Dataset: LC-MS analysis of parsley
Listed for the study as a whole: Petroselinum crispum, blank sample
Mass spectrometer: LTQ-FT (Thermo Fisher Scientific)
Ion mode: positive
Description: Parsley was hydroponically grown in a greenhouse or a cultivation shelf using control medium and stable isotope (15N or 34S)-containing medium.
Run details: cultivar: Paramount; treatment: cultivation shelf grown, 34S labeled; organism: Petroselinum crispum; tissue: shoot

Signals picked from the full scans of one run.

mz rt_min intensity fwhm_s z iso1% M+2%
682.1906 48.74 1.1e5 22 1 20 -
1361.2324 48.76 1.0e5 41 1 67 -
1365.3443 48.76 7.6e4 28 - - -
394.1216 48.76 4.5e4 13 - - -
549.1247 48.79 6.3e4 21 - - -
368.6079 48.79 5.0e4 14 - - -
1112.3100 48.79 4.8e4 14 - - -
659.1833 48.81 7.6e4 16 - - -
451.1215 48.81 5.7e4 20 - - -
425.3193 48.81 5.3e4 19 - - -
979.2745 48.81 5.2e4 18 1 50 -
921.4880 48.81 5.0e4 20 - - -
614.3601 48.83 1.2e5 8 - - -
502.6500 48.83 9.4e4 26 - - -
552.9250 48.83 9.3e4 10 - - -
502.6586 48.83 6.8e4 8 - - -
479.1038 48.83 3.9e4 15 - - -
497.1142 48.85 1.1e5 17 1 23 -
644.2248 48.85 7.3e4 7 - - -
394.9417 48.85 6.4e4 7 - - -
368.6121 48.85 5.2e4 15 - - -
460.7624 48.85 5.0e4 12 - - -
450.5057 48.85 4.6e4 101 - - -
895.2304 48.85 4.1e4 14 - - -
982.3533 48.85 4.1e4 7 2 69 -
523.3485 48.88 8.7e4 14 1 29 -
691.1339 48.90 1.3e5 22 - - -
967.4209 48.90 1.2e5 103 - - -
680.2582 48.90 9.3e4 17 1 28 -
682.1269 48.90 8.5e4 28 - - -
701.2812 48.90 8.0e4 13 - - -
1382.2113 48.90 7.0e4 24 - - -
1070.3529 48.90 4.9e4 16 - - -
1129.4105 48.90 4.7e4 23 - - -
671.9630 48.90 4.7e4 97 - - -
480.4910 48.90 4.3e4 62 - - -
539.6015 48.90 3.7e4 43 - - -
302.0741 48.90 3.6e4 8 - - -
552.9024 48.92 1.3e5 9 - - -
490.1977 48.92 1.2e5 12 1 20 -
1107.4326 48.92 1.1e5 12 1 65 25
368.6026 48.92 5.5e4 22 - - -
564.7204 48.92 4.7e4 97 - - -
960.9574 48.92 4.4e4 32 - - -
552.8942 48.95 1.4e5 19 - - -
691.1145 48.95 1.3e5 8 - - -
502.6352 48.95 9.3e4 11 - - -
1359.4590 48.95 8.7e4 11 1 85 33
789.8427 48.95 7.6e4 14 - - -
394.9303 48.95 5.3e4 23 - - -
425.3092 48.95 4.7e4 11 - - -
460.7498 48.95 4.6e4 15 - - -
393.1184 48.97 1.0e5 5 - - -
1320.5133 48.97 7.0e4 11 1 69 31
1357.5901 48.97 6.1e4 8 1 90 -
695.2938 48.97 4.8e4 17 1 47 -
717.2548 48.99 8.8e4 16 1 40 -
614.3154 49.01 1.2e5 25 - - -
394.9200 49.01 4.8e4 21 - - -
614.3040 49.01 3.8e4 5 - - -
1331.3194 49.03 1.2e5 26 - - -
394.9242 49.05 4.0e4 22 - - -
1332.3225 49.10 8.6e4 22 - - -
679.2550 49.10 4.8e4 7 - - -
521.3325 49.10 4.5e4 13 - - -
737.1059 49.14 3.9e4 5 - - -
271.0600 49.17 5.1e4 15 - - -
1165.2905 49.20 9.9e4 13 1 61 22
933.2693 49.20 3.9e4 13 1 46 -
684.1855 49.22 3.6e4 7 - - -
691.0889 49.24 6.6e4 16 - - -
552.8757 49.24 6.5e4 12 - - -
614.3027 49.27 7.5e4 14 - - -
1387.3091 49.27 6.8e4 20 1 71 28
1473.3103 49.29 6.0e4 13 1 69 32
693.2779 49.31 6.7e4 20 1 42 -
607.1668 49.31 5.7e4 14 1 33 -
502.6164 49.31 4.4e4 18 - - -
614.3365 49.40 6.3e4 6 - - -
680.3020 49.40 4.4e4 18 - - -
502.6385 49.40 4.1e4 20 - - -
995.3056 49.43 8.6e4 13 1 46 16
653.1620 49.43 8.2e4 48 - - -
651.1351 49.43 7.7e4 52 1 32 -
691.1304 49.43 5.1e4 7 - - -
545.2022 49.52 4.4e4 14 1 27 -
614.3289 49.57 5.3e4 6 - - -
691.1184 49.57 4.7e4 7 - - -
552.8984 49.57 4.6e4 6 - - -
519.1137 49.59 5.1e4 26 - - -
609.3488 49.62 8.7e4 17 1 34 -
317.1957 49.62 4.4e4 6 - - -
449.2384 49.66 1.0e5 14 1 32 -
552.8867 49.66 5.1e4 10 - - -
466.2649 49.69 7.8e4 16 1 23 -
614.2967 49.71 4.5e4 7 - - -
565.1557 49.73 8.8e4 47 - - -
713.3238 49.73 6.5e4 21 1 43 -
553.1556 49.80 9.7e4 13 1 26 -
521.3323 49.80 8.8e4 11 1 37 -
614.3196 49.80 5.2e4 6 - - -
597.2545 49.85 4.5e4 13 1 35 -
683.3855 49.87 8.4e4 33 1 33 -
614.3249 49.87 6.9e4 9 - - -
552.8937 49.87 6.4e4 14 - - -
1127.2903 49.90 3.9e4 10 1 69 -
502.6367 49.90 3.9e4 23 - - -
614.3456 49.92 4.2e4 11 - - -
1255.2642 49.95 1.1e5 20 1 64 25
614.3345 49.95 7.1e4 16 - - -
691.1240 49.95 6.4e4 16 - - -
552.9042 49.95 6.1e4 10 - - -
483.1865 49.95 6.1e4 17 - - -
1199.2731 49.95 5.2e4 23 1 68 29
502.6423 49.95 3.9e4 10 - - -
614.3079 50.00 7.1e4 11 - - -
552.8794 50.00 6.2e4 11 - - -
1169.2632 50.03 1.0e5 25 1 66 -
691.0962 50.03 5.9e4 10 - - -
755.4071 50.03 5.6e4 26 1 50 -
552.8846 50.03 4.3e4 11 - - -
614.0600 50.03 3.7e4 20 1 28 -
519.0847 50.06 1.2e5 16 1 32 11
1285.2743 50.06 1.0e5 16 1 67 33
502.6306 50.11 4.0e4 29 - - -
767.1372 50.11 3.7e4 32 1 29 -
459.2227 50.14 6.3e4 14 1 19 -
741.2034 50.14 4.9e4 14 1 36 -
559.1451 50.14 4.7e4 28 - - -
630.2970 50.16 1.1e5 15 1 24 -
691.1300 50.16 5.6e4 11 - - -
502.6462 50.16 3.8e4 11 - - -
483.1347 50.19 8.4e4 15 1 21 -
614.3155 50.21 6.6e4 15 - - -
691.1020 50.21 5.7e4 15 - - -
552.8867 50.21 5.7e4 21 - - -
553.1557 50.21 4.5e4 12 1 35 -
502.6255 50.21 4.0e4 19 - - -
425.0927 50.26 1.3e5 16 1 15 -
537.2181 50.29 7.6e4 15 1 28 -
691.1081 50.29 4.8e4 7 - - -
707.2189 50.31 5.0e4 12 1 26 -
763.2449 50.34 4.3e4 12 1 40 -
521.1198 50.46 3.7e4 23 - - -
301.0704 50.48 6.4e4 7 1 15 -
1037.2221 50.50 9.0e4 13 1 45 -
614.3451 50.50 7.0e4 5 - - -
609.3487 50.50 6.8e4 17 1 37 -
552.9121 50.50 6.3e4 7 - - -
691.1325 50.50 5.6e4 15 - - -
512.2704 50.53 1.1e5 12 1 20 -
339.0922 50.53 7.5e4 11 - - -
989.4822 50.53 3.8e4 11 1 47 -
502.6471 50.53 3.7e4 11 - - -
525.1970 50.55 1.0e5 14 1 28 -
495.2438 50.55 9.8e4 14 1 24 -
1068.2348 50.55 6.5e4 14 1 37 11
1067.2317 50.62 1.3e5 14 - - -
654.2973 50.62 8.0e4 13 1 26 -
483.1345 50.64 9.5e4 14 1 21 -
501.1452 50.64 8.3e4 14 1 20 -
691.1418 50.64 3.7e4 13 - - -
649.2876 50.67 1.2e5 15 1 36 -
423.1651 50.69 7.9e4 13 1 22 -
614.3275 50.69 7.4e4 19 - - -
763.2453 50.74 3.9e4 15 1 39 -
627.2450 50.77 5.0e4 14 1 42 -
709.2725 50.77 4.6e4 13 1 25 -
502.6282 50.77 4.4e4 14 - - -
659.2717 50.80 1.4e5 14 1 47 -
677.2590 50.80 1.0e5 14 1 35 11
552.8913 50.80 6.1e4 19 - - -
691.1067 50.80 5.6e4 11 - - -
818.2149 50.80 4.0e4 15 1 38 -
1225.4020 50.85 9.6e4 16 1 62 36
614.3083 50.85 6.5e4 8 - - -
552.8796 50.85 5.7e4 11 - - -
691.0951 50.85 5.5e4 13 - - -
421.2070 50.91 8.4e4 13 1 13 -
614.3347 50.91 6.5e4 17 - - -
552.9016 50.91 5.6e4 38 - - -
1097.1805 50.93 7.5e4 14 1 48 22
691.1266 50.93 5.6e4 38 - - -
502.6438 50.93 3.8e4 24 - - -
1199.2737 50.96 7.5e4 38 1 64 27
614.3496 50.96 5.3e4 17 - - -
611.2188 50.96 5.0e4 15 1 30 -
552.9158 50.96 4.7e4 30 - - -
610.2348 50.99 7.9e4 13 1 23 -
593.2081 51.02 1.0e5 15 1 29 -
614.3416 51.02 5.3e4 11 - - -
779.2035 51.08 7.0e4 17 1 37 -
552.9089 51.08 4.5e4 21 - - -
691.1117 51.10 3.9e4 11 - - -
614.3252 51.13 4.1e4 11 - - -
552.8901 51.13 3.7e4 12 - - -
460.1814 51.20 7.0e4 15 1 21 -
565.1551 51.20 6.8e4 172 1 31 -
691.1400 51.20 4.6e4 27 - - -
425.1444 51.20 4.3e4 16 - - -
